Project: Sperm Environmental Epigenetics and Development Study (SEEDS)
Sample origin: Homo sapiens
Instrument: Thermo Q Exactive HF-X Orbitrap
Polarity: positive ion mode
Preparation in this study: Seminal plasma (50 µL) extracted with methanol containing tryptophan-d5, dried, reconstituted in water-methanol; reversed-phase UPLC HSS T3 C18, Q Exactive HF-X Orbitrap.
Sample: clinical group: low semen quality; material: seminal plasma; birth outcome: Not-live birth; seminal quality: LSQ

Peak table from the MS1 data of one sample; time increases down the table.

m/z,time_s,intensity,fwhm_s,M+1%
336.9680,1137,7.2e5,19,-
167.9795,1139,1.3e6,19,-
663.4544,1144,1.6e7,6,41
765.3797,1144,2.0e6,5,-
759.6383,1145,7.9e6,6,53
781.6202,1145,2.5e6,5,-
408.7812,1145,8.7e5,6,-
151.0054,1150,2.6e7,33,-
133.0347,1150,2.5e7,38,-
443.2053,1150,7.3e5,17,-
118.9791,1152,2.0e7,157,2
167.1198,1152,6.4e5,11,-
164.9887,1156,7.2e5,46,-
672.6273,1158,3.6e6,8,47
632.6347,1159,7.4e5,6,-
788.6171,1161,2.5e6,6,48
785.6543,1161,1.2e6,9,-
